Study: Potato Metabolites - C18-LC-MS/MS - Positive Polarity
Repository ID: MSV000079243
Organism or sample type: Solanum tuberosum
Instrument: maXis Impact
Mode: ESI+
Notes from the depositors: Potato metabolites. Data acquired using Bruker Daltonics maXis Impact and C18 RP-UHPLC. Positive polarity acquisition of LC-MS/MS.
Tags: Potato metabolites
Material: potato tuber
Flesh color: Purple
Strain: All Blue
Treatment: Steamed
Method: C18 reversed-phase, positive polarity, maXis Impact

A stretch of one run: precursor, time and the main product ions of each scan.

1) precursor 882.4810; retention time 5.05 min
strong: m/z 882.4810
weak: m/z 86.0986 147.0417 163.0387 213.1592 214.1617 223.0603 229.1531 293.1023 317.0649 326.2432 331.0804 349.0896 441.3055 442.3097 866.4865 867.4821 880.4482

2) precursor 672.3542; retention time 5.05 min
strong: m/z 147.0427 275.0889 293.1001
weak: m/z 86.0985 111.0524 129.1009 136.0762 148.0480 167.0804 185.1632 187.0708 187.1472 199.0583 215.1386 243.1343 293.2132 294.1050 410.1887

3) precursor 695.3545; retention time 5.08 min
strong: m/z 129.1012 147.0758 183.1490 211.1412 230.0772 326.1706 327.1289
weak: m/z 120.0798 130.0504 185.0558 185.1650 246.1436 276.1702 282.1088 327.1718 555.2385 580.8186 581.3229

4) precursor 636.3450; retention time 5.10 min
strong: m/z 120.0804 129.1011 147.0768 200.1360 201.1209 246.1437 298.1113 298.1406 326.1704
weak: m/z 159.0893 183.1467 185.1665 207.1123 317.0630 356.2057 374.2021 397.2099 570.3162

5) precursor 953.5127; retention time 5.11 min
strong: m/z 147.0441 275.0905 293.1004 317.0648 318.0703
weak: m/z 129.1027 177.0542 209.0444 249.0372 323.1108 335.0721 479.1191 771.2139 872.9867 926.5009 933.2679 934.2676 951.4435

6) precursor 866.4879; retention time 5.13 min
strong: m/z 866.4880
weak: m/z 120.0814 129.1026 136.0737 147.0440 147.0735 169.1114 177.0586 213.1661 233.0979 246.1442 249.0369 293.0977 317.0638 851.3733 859.0546 861.1072 864.9856

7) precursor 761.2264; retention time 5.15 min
strong: m/z 147.0435 249.0394 293.1019
weak: m/z 111.0458 119.0472 136.0759 148.0475 183.1124 197.1259 201.1211 213.0922 229.1203 231.0983 250.0424 275.0914 294.1047 411.0909 469.1295

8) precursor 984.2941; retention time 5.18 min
strong: m/z 147.0435 167.0332 185.0442 293.1009
weak: m/z 141.0526 148.0460 168.0351 169.0476 186.0454 213.0910 231.0995 275.0903 294.1027 317.0646 455.1454

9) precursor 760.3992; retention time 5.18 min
strong: m/z 110.0709 136.0754 147.0434 201.1233 346.7098 446.7328 447.2324
weak: m/z 129.1018 183.1115 229.1171 249.0407 275.0893 293.0997 389.2239 470.2695 489.2779 489.7798 503.2751

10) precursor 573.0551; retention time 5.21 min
strong: m/z 110.0706 120.0782 129.1015 136.0744 201.1201 227.1096 346.7143 446.7343 447.2328 470.2719 489.2782 503.2726
weak: m/z 101.0728 171.1463 183.1109 213.0815 310.1155 471.2744

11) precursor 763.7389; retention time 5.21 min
strong: m/z 136.0742 147.0426 275.0889 344.1584 372.1529 446.7339 447.2345 503.2724
weak: m/z 129.1014 175.1193 201.1235 209.0920 346.7096 520.8081 521.3042 559.8128 627.3741 728.4224

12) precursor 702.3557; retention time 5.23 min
strong: m/z 129.0989 147.0745 183.1472 230.0743 246.1417 326.1668 327.1250 502.2941 587.8211 588.3202
weak: m/z 185.0527 187.1421 202.0806 211.1414 229.1155 276.1669 327.1692 555.2354

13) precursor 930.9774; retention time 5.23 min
strong: m/z 317.0622
weak: m/z 147.0411 217.1328 299.1314 318.0640 479.1119 616.3257 617.3248 771.2028 772.2051 930.9772

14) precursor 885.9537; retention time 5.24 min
strong: m/z 183.1445 300.1129 484.2277 819.4327 885.9529
weak: m/z 129.0991 185.0869 298.1669 454.1883 561.2876 585.2726 586.2746 762.4200 762.8891 828.8996 829.4070 882.4758 883.4595

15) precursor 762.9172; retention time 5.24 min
strong: m/z 136.0734 762.9160
weak: m/z 129.1012 137.0763 147.0419 181.0938 201.1177 207.1118 249.1587 313.1817 344.1595 446.7280 447.2302 457.2399 520.7983 521.3112 627.3835 728.4291

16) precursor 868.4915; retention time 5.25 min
strong: m/z 868.4916
weak: m/z 127.0395 129.0986 130.1055 147.0446 169.0902 183.1450 197.1198 204.0859 343.1921 850.4905 855.9181 856.4245 864.4367 864.9342 865.4381 865.9455 866.4753

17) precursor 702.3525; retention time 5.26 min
strong: m/z 129.0995 130.0474 147.0738 183.1478 185.0544 211.1427 230.0736 326.1665 327.1709 587.8210 588.3201
weak: m/z 120.0770 213.0447 246.1387 276.1621 327.1246 555.2325 634.3643

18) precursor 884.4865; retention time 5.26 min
strong: m/z 884.4871
weak: m/z 866.4648 867.4763 881.5039 882.4809

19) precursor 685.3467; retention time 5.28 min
strong: m/z 136.0731 278.1099 391.1909
weak: m/z 86.0955 137.0778 199.1764 200.1364 227.1713 228.1334 233.0892 250.1171 261.0842 279.1133 295.1610 341.2125 346.1701 392.1909 504.2736

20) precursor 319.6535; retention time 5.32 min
strong: m/z 123.0424 222.1096
weak: m/z 100.0749 112.1082 119.0459 124.0455 136.0742 137.0573 165.0540 223.1144 236.1238 293.1787

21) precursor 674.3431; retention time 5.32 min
strong: m/z 110.0717 129.1003 136.0734 141.1001 147.1102 159.0901 167.0314 169.0957 187.1413 200.0981 233.1291 261.1228 344.1598 362.1693 415.1907 433.2043 518.2934 528.2734

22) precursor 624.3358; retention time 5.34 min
strong: m/z 622.0239
weak: m/z 120.0792 129.1012 166.0847 183.1474 185.1637 187.1048 207.1120 213.1561 253.1158 326.1691 393.9659 448.2458 456.2785 477.9884 540.0016 558.0142 570.3196

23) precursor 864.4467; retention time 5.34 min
strong: m/z 185.1627 213.1583 227.1014 326.1683 326.2416 556.3125 701.8281 702.3303 702.8291 758.3649 758.8733 864.4467
weak: m/z 175.1161 199.1052 214.1619 228.1040 340.1857 385.2552

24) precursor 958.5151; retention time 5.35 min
strong: m/z 452.2084 470.2206 958.5154
weak: m/z 129.1012 197.0897 215.0999 268.1263 286.1372 287.1378 293.0996 317.0614 369.1736 374.2369 387.1819 471.2244 488.2325 583.3061 670.3359

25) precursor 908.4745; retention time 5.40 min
strong: m/z 129.1001 145.0467 163.0590 226.1518 325.1094 908.4782
weak: m/z 110.0706 146.0526 169.1325 183.1456 183.1661 186.1225 197.1231 223.1656 302.1396 425.2390 822.4425 904.5234

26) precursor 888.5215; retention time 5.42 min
strong: m/z 870.5103 884.4943 885.4955 886.5057 888.5212
weak: m/z 109.1000 116.1075 126.1254 129.0533 147.0646 253.1920 380.3286 381.3278 398.3354 416.3478 724.4537 852.5024 871.5159

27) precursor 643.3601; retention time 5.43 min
strong: m/z 86.0958 110.0706 129.1000 141.1005 146.0623 147.0394 147.0724 147.1122 169.0956 174.0557 185.1266 186.0847 198.1308 200.1354 201.1206 211.1443 288.0992 334.1704

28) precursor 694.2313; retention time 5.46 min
strong: m/z 147.0441 293.1022 294.1051
weak: m/z 86.0978 102.0529 129.0717 129.0997 148.0463 156.1038 166.0530 169.0445 185.0969 201.1225 203.1190 213.0924 223.0558 622.0188 623.0345

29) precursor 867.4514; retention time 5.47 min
strong: m/z 147.0757 246.1441 260.1062 374.2026 867.4566
weak: m/z 101.0704 120.0802 130.0486 185.1659 228.1347 326.1699 570.3244 593.2730 739.3475 744.8791 780.4552 794.4115 863.4623

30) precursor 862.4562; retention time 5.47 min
strong: m/z 862.4576
weak: m/z 101.0689 129.0991 130.0519 147.0762 185.1650 235.1093 246.1436 260.1089 326.1722 407.1715 438.2664 494.2095 570.3207 593.2814 642.3518 780.4558 782.4041
